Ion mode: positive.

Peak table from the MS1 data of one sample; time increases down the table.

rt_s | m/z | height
462 | 182.962 | 7.9e3
462 | 689.403 | 7.1e3
462 | 833.648 | 6.7e3
462 | 775.365 | 6.3e3
462 | 941.607 | 6.3e3
462 | 334.165 | 6.0e3
462 | 701.358 | 5.7e3
462 | 776.521 | 5.6e3
462 | 727.568 | 5.3e3
462 | 455.171 | 5.1e3
462 | 878.580 | 4.9e3
462 | 193.159 | 4.9e3
462 | 405.154 | 4.6e3
462 | 207.173 | 4.5e3
462 | 728.563 | 4.5e3
462 | 766.573 | 4.4e3
462 | 335.163 | 7.3e3
462 | 798.541 | 5.7e3
463 | 379.283 | 6.6e3
463 | 357.299 | 3.0e4
463 | 265.253 | 2.1e4
463 | 441.251 | 8.4e3
464 | 339.291 | 4.9e4
464 | 247.241 | 6.8e3
464 | 429.298 | 9.1e3
464 | 713.443 | 5.1e3
464 | 407.315 | 5.0e3
464 | 383.206 | 4.4e3
465 | 415.236 | 1.4e4
465 | 353.265 | 9.9e3
465 | 582.370 | 6.3e3
465 | 399.255 | 4.4e3
465 | 425.215 | 4.7e3
466 | 229.142 | 5.7e3
467 | 709.492 | 5.1e3
467 | 628.498 | 4.9e3
468 | 510.354 | 4.3e4
468 | 554.319 | 4.6e3
468 | 283.223 | 2.4e4
468 | 210.127 | 7.6e3
468 | 752.524 | 4.8e3
468 | 201.975 | 4.6e3
468 | 104.107 | 8.8e3
468 | 584.471 | 6.3e3
469 | 552.401 | 4.4e4
469 | 574.382 | 1.6e4
469 | 387.182 | 1.0e4
469 | 229.139 | 6.2e3
469 | 331.262 | 1.5e4
470 | 375.229 | 1.6e4
470 | 540.448 | 7.0e3
470 | 481.206 | 4.4e3
470 | 379.282 | 5.2e4
470 | 357.299 | 4.7e4
470 | 265.253 | 3.2e4
470 | 441.251 | 2.2e4
470 | 247.241 | 1.0e4
470 | 425.275 | 5.5e3
470 | 536.370 | 4.6e4
470 | 558.353 | 1.8e4
471 | 496.420 | 4.6e3
471 | 578.418 | 1.8e4
471 | 289.250 | 5.8e3
471 | 501.375 | 4.5e3
472 | 363.182 | 5.5e4
472 | 473.264 | 2.1e4
472 | 351.227 | 1.8e4
472 | 345.211 | 1.2e4
472 | 495.246 | 8.4e3
472 | 600.399 | 8.3e3
472 | 433.270 | 1.3e4
472 | 494.317 | 9.2e3
472 | 457.349 | 6.6e3
472 | 573.440 | 6.1e3
472 | 355.071 | 5.6e3
473 | 371.102 | 7.7e3
473 | 539.350 | 2.5e4
473 | 559.130 | 1.9e4
473 | 512.501 | 3.2e4
473 | 280.095 | 4.7e3
473 | 438.503 | 5.5e3
474 | 91.505 | 1.7e4
474 | 141.984 | 6.2e4
474 | 165.990 | 1.3e4
474 | 484.472 | 7.0e3
474 | 100.510 | 6.0e3
474 | 90.508 | 4.9e4
474 | 140.995 | 1.9e4
474 | 167.987 | 4.9e3
475 | 100.957 | 8.1e3
475 | 229.142 | 6.4e3
475 | 145.954 | 5.6e3
475 | 752.543 | 4.6e3
475 | 186.981 | 1.0e4
475 | 461.267 | 5.1e3
475 | 280.098 | 4.8e3
475 | 752.554 | 4.4e3
476 | 99.513 | 1.5e4
476 | 98.961 | 2.1e4
476 | 236.070 | 4.5e3
476 | 516.390 | 6.0e3
477 | 565.365 | 2.4e4
477 | 284.910 | 5.2e3
477 | 428.335 | 1.1e4
477 | 111.020 | 5.9e3
477 | 472.363 | 1.0e4
477 | 142.988 | 8.7e3
478 | 184.986 | 2.6e4
478 | 604.438 | 4.9e3
479 | 143.959 | 1.2e4
479 | 538.329 | 3.8e4
479 | 118.122 | 1.3e4
479 | 494.586 | 1.8e4
479 | 322.347 | 6.2e3
479 | 623.306 | 5.1e3
480 | 536.406 | 5.1e3
480 | 284.297 | 1.5e4
480 | 332.334 | 1.2e4
480 | 312.329 | 8.0e3
480 | 280.095 | 7.2e3
480 | 310.312 | 7.1e3
481 | 542.357 | 5.4e4
481 | 389.197 | 3.5e4
481 | 333.280 | 3.2e4
481 | 377.242 | 2.6e4
481 | 731.604 | 2.3e4
481 | 564.339 | 1.2e4
481 | 391.194 | 1.2e4
481 | 788.615 | 1.0e4
481 | 761.586 | 9.8e3
481 | 371.224 | 6.9e3
481 | 746.603 | 6.5e3
481 | 445.230 | 5.6e3
482 | 496.374 | 2.2e4
482 | 518.356 | 1.2e4
482 | 488.357 | 3.9e4
482 | 734.569 | 4.6e3
482 | 422.301 | 1.3e4
482 | 406.535 | 6.4e3
482 | 360.323 | 4.5e3
483 | 166.106 | 6.1e3
483 | 538.424 | 1.7e4
484 | 460.269 | 4.8e3
484 | 445.334 | 4.8e3
485 | 564.438 | 1.0e4
486 | 538.341 | 1.3e4
486 | 118.065 | 8.6e3
486 | 104.107 | 7.0e3
486 | 236.070 | 5.2e3
486 | 586.420 | 1.6e4
486 | 560.406 | 1.4e4
486 | 372.293 | 8.9e3
486 | 354.193 | 7.2e3
486 | 852.546 | 5.6e3
486 | 493.312 | 5.4e4
486 | 395.219 | 5.0e4
486 | 449.141 | 4.7e3
487 | 466.532 | 5.7e3
487 | 540.534 | 2.1e4
488 | 676.547 | 3.1e4
488 | 546.392 | 2.3e4
489 | 393.238 | 5.9e3
489 | 405.261 | 4.6e4
489 | 625.392 | 2.2e4
489 | 339.182 | 2.0e4
489 | 568.373 | 1.3e4
489 | 713.496 | 9.3e3
489 | 339.287 | 8.2e3
489 | 236.073 | 6.0e3
489 | 878.577 | 5.1e3
489 | 768.586 | 5.4e4
489 | 776.520 | 4.9e4
489 | 581.366 | 3.5e4
489 | 413.266 | 3.4e4
489 | 380.209 | 3.3e4
489 | 756.551 | 3.3e4
489 | 697.793 | 3.0e4
489 | 361.235 | 2.4e4
489 | 265.253 | 2.0e4
489 | 765.512 | 1.8e4
489 | 415.220 | 1.7e4
489 | 638.450 | 1.5e4
489 | 495.246 | 1.5e4
489 | 835.663 | 1.5e4
489 | 796.586 | 1.3e4
489 | 852.551 | 1.1e4
489 | 833.647 | 8.6e3
489 | 798.551 | 7.3e3
489 | 463.204 | 7.0e3
489 | 711.407 | 6.8e3
489 | 742.567 | 6.3e3
489 | 682.569 | 5.0e3
489 | 870.519 | 4.8e3
489 | 610.420 | 4.7e3
489 | 457.400 | 4.5e3
490 | 437.201 | 5.7e4
490 | 449.288 | 5.2e4
490 | 537.339 | 4.5e4
490 | 794.602 | 1.8e4
490 | 301.076 | 1.3e4
490 | 327.226 | 1.2e4
490 | 850.552 | 8.8e3
490 | 385.234 | 8.5e3
490 | 896.538 | 8.1e3
490 | 750.510 | 7.5e3
490 | 509.265 | 6.7e3
490 | 740.550 | 6.3e3
490 | 337.104 | 6.3e3
490 | 844.518 | 6.2e3
490 | 475.158 | 5.8e3
490 | 834.602 | 5.4e3
490 | 826.537 | 5.2e3
490 | 158.964 | 4.8e3
490 | 824.556 | 4.6e3
490 | 441.298 | 4.4e3
490 | 854.564 | 1.2e4
490 | 494.316 | 1.1e4
490 | 725.548 | 7.5e3
491 | 726.503 | 3.7e4
491 | 700.487 | 1.3e4
491 | 220.023 | 4.7e3
492 | 365.302 | 6.4e3
492 | 612.437 | 5.9e3
493 | 199.188 | 7.6e3
493 | 310.310 | 5.1e4
493 | 487.279 | 5.4e3
493 | 590.452 | 4.8e3
494 | 383.204 | 1.4e4
494 | 681.576 | 7.2e3
494 | 351.290 | 4.7e3
494 | 220.026 | 5.1e3
494 | 284.295 | 3.9e4
495 | 451.316 | 2.5e4
495 | 651.566 | 7.5e3
495 | 184.072 | 5.5e3
495 | 421.233 | 5.3e3
495 | 701.558 | 3.3e4
495 | 194.153 | 1.7e4
496 | 704.522 | 2.1e4
496 | 678.504 | 7.8e3
496 | 354.284 | 7.2e3
497 | 719.630 | 1.0e4
497 | 357.137 | 8.9e3
497 | 220.023 | 5.2e3
497 | 512.503 | 5.1e3
498 | 752.521 | 3.7e4
498 | 229.139 | 8.2e3
498 | 780.551 | 4.2e4
498 | 336.326 | 1.2e4
499 | 568.427 | 1.1e4
499 | 730.536 | 4.3e4
499 | 494.567 | 1.0e4
500 | 516.388 | 5.6e3
501 | 778.534 | 4.8e4
501 | 756.551 | 6.1e4
501 | 372.293 | 1.0e4
502 | 428.335 | 1.0e4
502 | 236.073 | 5.2e3
503 | 341.305 | 1.1e4
503 | 312.092 | 4.9e3
503 | 610.576 | 4.9e3
504 | 633.147 | 7.2e3
504 | 820.519 | 4.5e3
505 | 889.526 | 5.0e3
506 | 299.140 | 1.1e4
506 | 229.142 | 9.0e3
506 | 585.271 | 5.1e3
507 | 820.612 | 4.8e3
507 | 832.583 | 1.3e4
508 | 776.587 | 9.2e3
508 | 781.544 | 5.8e3
508 | 854.565 | 1.2e4
508 | 833.587 | 5.7e3
508 | 737.515 | 7.4e3
509 | 732.560 | 1.8e4
509 | 567.379 | 1.2e4
510 | 688.535 | 2.8e4
510 | 693.491 | 1.3e4
510 | 209.203 | 1.7e4
510 | 284.296 | 1.6e4
510 | 332.335 | 1.1e4
510 | 366.373 | 5.2e3
510 | 167.994 | 4.7e3
511 | 806.568 | 5.7e4
511 | 236.070 | 6.0e3
511 | 828.550 | 4.5e4
511 | 644.507 | 4.0e4
511 | 649.462 | 2.9e4
511 | 229.139 | 9.6e3
511 | 605.436 | 4.7e4
511 | 600.482 | 3.5e4
511 | 628.510 | 7.9e3
511 | 471.332 | 6.2e3
512 | 561.412 | 5.8e4
512 | 584.488 | 1.4e4
512 | 427.304 | 8.0e3
512 | 406.265 | 7.1e3
512 | 517.386 | 5.1e4
512 | 556.458 | 2.9e4
512 | 473.361 | 2.1e4
512 | 540.461 | 1.6e4
512 | 512.428 | 9.0e3
513 | 522.597 | 1.6e4
513 | 685.433 | 2.5e4
513 | 359.241 | 7.0e3
513 | 149.081 | 5.4e3
513 | 247.167 | 6.4e3
514 | 708.509 | 5.3e4
514 | 686.436 | 1.0e4
514 | 236.073 | 5.7e3
515 | 663.454 | 4.3e4
515 | 607.389 | 5.6e3
515 | 136.021 | 4.8e3
515 | 229.139 | 9.7e3
515 | 166.106 | 8.5e3
516 | 413.474 | 4.9e4
516 | 149.023 | 1.7e4
516 | 429.241 | 1.3e4
516 | 413.632 | 9.6e3
516 | 121.028 | 5.0e3
517 | 110.071 | 7.2e3
517 | 638.605 | 4.7e3
518 | 220.026 | 6.8e3
518 | 229.139 | 9.2e3
519 | 401.340 | 7.6e3
520 | 220.023 | 6.6e3
520 | 248.055 | 4.6e3
520 | 349.184 | 4.9e3
520 | 425.215 | 1.1e4
520 | 441.237 | 5.9e3
520 | 582.370 | 4.5e3
520 | 766.530 | 4.4e3
520 | 830.565 | 4.1e4
521 | 459.302 | 1.4e4
521 | 481.284 | 7.4e3
521 | 403.236 | 4.8e3
521 | 766.541 | 4.5e3
521 | 504.361 | 7.1e3
521 | 220.026 | 6.7e3
522 | 229.142 | 8.5e3
522 | 808.582 | 4.3e4
523 | 234.040 | 2.4e4
523 | 809.588 | 1.9e4
523 | 744.553 | 4.4e3
524 | 889.526 | 4.7e3
526 | 236.073 | 4.5e3
526 | 321.314 | 1.4e4
528 | 550.629 | 7.8e3
530 | 229.139 | 8.1e3
531 | 312.327 | 1.9e4
531 | 220.023 | 6.5e3
532 | 441.297 | 1.8e4
533 | 229.142 | 8.2e3
533 | 419.315 | 7.2e3
538 | 560.500 | 3.2e4
538 | 520.509 | 4.0e4
540 | 209.202 | 1.5e4
540 | 284.295 | 1.3e4
540 | 310.311 | 6.4e3
540 | 132.056 | 5.1e3
540 | 167.993 | 4.7e3
540 | 280.095 | 4.7e3
541 | 220.023 | 5.8e3
542 | 807.567 | 5.5e3
542 | 784.582 | 1.9e4
543 | 754.534 | 7.2e3
544 | 806.564 | 1.3e4
544 | 220.026 | 5.5e3
545 | 732.553 | 1.3e4
547 | 220.023 | 5.8e3
547 | 733.554 | 5.1e3
554 | 270.279 | 5.4e3
554 | 758.567 | 4.1e4
555 | 780.550 | 2.8e4
568 | 429.374 | 8.4e3
570 | 209.203 | 1.7e4
570 | 312.328 | 1.1e4
570 | 310.312 | 8.4e3
570 | 141.000 | 6.5e3
570 | 280.096 | 6.3e3
571 | 236.073 | 4.9e3
574 | 220.023 | 5.9e3
575 | 569.367 | 6.3e3
584 | 532.383 | 1.0e4
589 | 236.073 | 4.7e3
595 | 416.364 | 1.1e4
597 | 738.548 | 6.9e3
600 | 209.203 | 1.7e4
600 | 332.334 | 1.3e4
600 | 310.312 | 7.6e3
600 | 167.994 | 5.4e3
601 | 236.073 | 5.8e3
601 | 229.141 | 1.0e4
602 | 217.104 | 1.4e4
602 | 220.023 | 6.0e3
603 | 229.139 | 1.0e4
607 | 229.142 | 1.0e4
607 | 722.553 | 7.0e3
611 | 558.486 | 2.6e4
611 | 518.493 | 1.5e4
